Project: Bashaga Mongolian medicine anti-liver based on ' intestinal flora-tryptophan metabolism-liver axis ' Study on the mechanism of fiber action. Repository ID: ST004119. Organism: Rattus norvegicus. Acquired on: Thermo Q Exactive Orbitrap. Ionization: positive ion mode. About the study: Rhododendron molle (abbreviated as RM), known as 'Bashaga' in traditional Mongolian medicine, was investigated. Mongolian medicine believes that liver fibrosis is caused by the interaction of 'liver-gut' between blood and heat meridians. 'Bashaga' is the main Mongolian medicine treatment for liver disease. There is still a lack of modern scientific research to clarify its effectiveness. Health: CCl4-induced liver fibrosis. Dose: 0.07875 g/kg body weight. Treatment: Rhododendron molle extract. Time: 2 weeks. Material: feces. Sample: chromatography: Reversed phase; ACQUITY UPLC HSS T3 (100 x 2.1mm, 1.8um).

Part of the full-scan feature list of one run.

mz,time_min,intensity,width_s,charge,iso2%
479.3342,11.85,1.0e6,38,1,-
689.5303,11.85,9.5e5,36,1,-
553.4079,11.85,9.5e5,36,1,-
380.2091,11.85,8.7e5,13,-,-
259.2054,11.85,7.8e5,6,-,-
201.2351,11.85,6.4e5,130,-,-
607.4915,11.85,6.3e5,8,-,-
737.4440,11.85,5.9e5,8,-,-
495.3286,11.85,5.3e5,25,-,-
454.3218,11.85,4.9e5,13,-,-
623.5218,11.85,4.5e5,45,-,-
560.5013,11.85,4.0e5,23,-,-
597.4490,11.85,3.9e5,19,-,-
703.5438,11.85,3.6e5,28,-,-
611.4642,11.85,3.3e5,32,1,-
431.1886,11.85,3.1e5,21,-,-
590.4289,11.85,2.9e5,8,-,-
607.3814,11.85,2.9e5,13,-,-
283.2630,11.85,2.7e5,13,-,-
437.3027,11.85,2.6e5,17,-,-
685.5009,11.85,2.6e5,34,-,-
473.3080,11.85,2.5e5,36,-,-
469.3899,11.85,2.5e5,15,-,-
533.3819,11.85,2.5e5,17,-,-
243.0838,11.85,2.4e5,21,-,-
453.3342,11.88,1.0e6,11,1,-
469.3287,11.88,9.6e5,11,-,-
719.4712,11.88,7.1e5,11,-,-
455.3133,11.88,4.0e5,17,-,-
521.4548,11.88,2.2e5,23,-,-
439.3570,11.92,1.5e6,11,-,-
659.4848,11.92,5.0e5,36,-,-
522.5973,11.92,3.9e5,26,-,-
741.5617,11.92,3.1e5,15,-,-
464.4463,11.92,2.4e5,36,-,-
577.4430,11.92,2.2e5,25,-,-
483.3436,11.95,2.1e6,23,1,-
635.4850,11.95,9.7e5,21,1,-
435.3232,11.95,4.1e5,17,-,-
705.4899,11.95,3.2e5,17,-,-
687.4798,11.95,3.1e5,15,-,-
573.4126,11.95,2.7e5,34,-,-
751.4593,12.02,1.0e6,15,1,-
293.2474,12.02,9.4e5,9,-,-
415.3568,12.02,5.5e5,11,-,-
531.3662,12.02,5.3e5,9,-,-
633.5068,12.02,4.6e5,28,1,-
451.3183,12.02,4.1e5,26,-,-
746.5041,12.02,3.2e5,11,-,-
609.4704,12.02,2.8e5,19,-,-
285.2422,12.02,2.8e5,13,-,-
485.3238,12.02,2.7e5,19,-,-
587.4661,12.02,2.3e5,34,-,-
609.5069,12.02,2.2e5,15,-,-
441.3729,12.06,1.1e6,11,1,-
563.3553,12.06,3.2e5,28,-,-
374.7262,12.06,2.8e5,21,-,-
722.5914,12.06,2.6e5,21,-,-
643.4903,12.06,2.3e5,15,-,-
633.4719,12.06,2.3e5,15,-,-
491.3717,12.06,2.2e5,17,-,-
326.3053,12.06,2.1e5,9,-,-
143.9589,12.06,2.0e5,34,-,-
965.7831,12.06,1.9e5,21,-,-
450.4305,12.06,1.4e5,51,-,-
279.2318,12.10,2.2e6,11,1,-
577.4818,12.10,8.2e5,15,1,-
281.2477,12.10,5.8e5,9,-,-
383.3670,12.10,5.3e5,24,-,-
427.3696,12.10,5.3e5,13,-,-
499.3392,12.10,4.5e5,6,-,-
297.2421,12.10,4.3e5,13,-,-
441.3353,12.10,4.3e5,19,-,-
437.3238,12.10,3.0e5,11,-,-
431.3883,12.10,3.0e5,17,-,-
200.1611,12.10,2.3e5,41,-,-
469.4236,12.10,1.9e5,19,-,-
359.1669,12.10,1.8e5,11,-,-
593.4767,12.13,7.0e5,21,1,-
476.4096,12.13,3.3e5,19,-,-
172.1696,12.17,4.4e5,11,-,-
423.3616,12.17,3.7e5,13,-,-
354.1909,12.17,3.2e5,70,-,-
587.3851,12.17,3.0e5,66,-,-
505.2979,12.17,2.8e5,19,-,-
130.1671,12.17,2.6e5,24,-,-
658.4000,12.17,2.5e5,34,-,-
512.3791,12.17,1.9e5,24,-,-
558.3838,12.17,1.8e5,15,-,-
443.3516,12.20,1.1e6,23,1,-
399.3254,12.20,6.3e5,9,-,-
501.3550,12.20,5.7e5,19,-,-
397.3828,12.20,4.8e5,13,-,-
607.4173,12.20,3.4e5,19,-,-
964.7800,12.20,2.7e5,36,-,-
621.3962,12.20,2.5e5,13,-,-
697.5794,12.20,1.8e5,15,-,-
526.3951,12.20,1.7e5,28,-,-
604.5275,12.24,5.9e5,9,-,-
112.5194,12.24,4.3e5,15,-,-
545.3233,12.24,3.9e5,17,-,-
709.5215,12.24,3.2e5,11,-,-
105.9540,12.24,2.9e5,26,-,-
665.5322,12.24,2.7e5,11,-,-
409.2712,12.24,2.4e5,11,-,-
223.9884,12.24,2.1e5,19,-,-
454.3413,12.27,1.2e6,11,-,-
130.1540,12.27,1.0e6,30,-,-
432.3593,12.27,6.3e5,15,-,-
619.4905,12.27,5.2e5,9,-,-
514.4831,12.27,4.8e5,11,-,-
581.4377,12.27,3.5e5,9,-,-
443.2958,12.27,3.4e5,11,-,-
471.3450,12.27,3.0e5,11,-,-
805.4839,12.27,1.9e5,24,-,-
145.9804,12.27,1.8e5,13,-,-
133.0330,12.27,1.7e5,17,-,-
693.3296,12.31,1.5e5,32,-,-
427.3569,12.35,2.1e6,11,-,-
256.2634,12.35,1.8e6,19,-,-
701.4813,12.35,3.2e5,19,-,-
109.0228,12.35,2.9e5,17,-,-
112.5200,12.38,6.8e5,19,-,-
177.1638,12.38,4.4e5,13,-,-
493.3499,12.42,2.0e6,13,1,-
425.3412,12.42,1.9e6,6,-,-
399.3255,12.42,1.2e6,9,-,-
577.3702,12.42,8.5e5,19,-,-
969.7359,12.42,7.3e5,56,1,-
661.5007,12.42,6.2e5,58,1,-
469.3289,12.42,5.6e5,28,-,-
625.4796,12.42,4.9e5,21,1,-
481.3453,12.42,4.2e5,6,-,-
662.5923,12.42,3.9e5,26,-,-
217.1952,12.42,3.5e5,9,-,-
611.4648,12.42,3.1e5,11,-,-
229.1949,12.42,2.9e5,9,-,-
189.1638,12.42,2.8e5,11,-,-
955.6830,12.42,2.8e5,24,-,-
656.5457,12.42,2.8e5,19,-,-
590.5348,12.42,2.8e5,21,-,-
270.3305,12.42,2.6e5,34,-,-
488.3942,12.42,2.5e5,26,-,-
436.4146,12.42,2.3e5,15,-,-
306.2428,12.42,1.8e5,15,-,-
411.3620,12.45,2.2e6,9,1,-
983.7155,12.45,1.0e6,21,1,36
401.3412,12.45,9.1e5,15,-,-
423.3232,12.45,8.9e5,15,-,-
411.3254,12.45,7.6e5,9,-,-
376.3206,12.45,6.3e5,6,-,-
713.5318,12.45,4.0e5,60,-,-
603.3642,12.45,2.9e5,28,-,-
804.6038,12.45,2.2e5,19,-,-
721.5756,12.45,2.0e5,24,-,-
636.4880,12.49,8.0e5,21,-,-
667.5446,12.49,4.0e5,30,-,-
472.4148,12.49,4.0e5,17,-,-
340.3574,12.49,3.7e5,13,-,-
228.0074,12.49,3.6e5,41,-,-
572.4152,12.49,2.9e5,11,-,-
429.2819,12.49,2.1e5,24,-,-
693.4518,12.52,4.7e5,13,-,-
188.9787,12.52,2.1e5,54,-,-
534.4566,12.52,1.7e5,21,-,-
200.2116,12.52,1.5e5,15,-,-
298.3103,12.56,2.2e6,9,-,-
360.3258,12.56,1.0e6,6,-,-
535.3980,12.56,2.7e5,21,-,-
635.4850,12.60,1.4e6,19,-,-
645.4116,12.60,1.3e6,17,1,-
447.2868,12.60,1.1e6,9,-,-
423.3444,12.60,1.0e6,15,1,-
528.4986,12.60,3.8e5,11,-,-
519.3656,12.60,3.8e5,32,-,-
126.0664,12.60,2.0e5,21,-,-
673.5008,12.63,1.3e6,30,1,-
533.4538,12.63,7.0e5,28,-,-
668.5452,12.63,6.6e5,28,-,-
693.5631,12.63,6.3e5,26,-,-
537.3792,12.63,5.7e5,11,-,-
978.7606,12.63,5.2e5,24,-,-
536.5038,12.63,4.0e5,17,-,-
451.3031,12.63,3.4e5,15,-,-
603.3864,12.63,2.3e5,15,-,-
605.5111,12.63,1.9e5,54,-,-
633.1496,12.67,1.3e6,6,-,-
371.1011,12.67,9.6e5,13,-,-
491.2438,12.67,5.2e5,11,-,-
493.2431,12.67,3.9e5,15,-,-
442.3675,12.67,3.9e5,11,-,-
463.4662,12.67,2.1e5,11,-,-
369.2615,12.67,1.9e5,17,-,-
385.3465,12.70,1.0e6,26,-,-
112.5199,12.70,6.9e5,15,-,-
429.3730,12.70,6.5e5,11,-,-
456.3478,12.70,5.2e5,19,-,-
397.3464,12.70,4.8e5,9,-,-
367.3359,12.70,4.3e5,17,-,-
507.3658,12.74,1.4e6,13,1,-
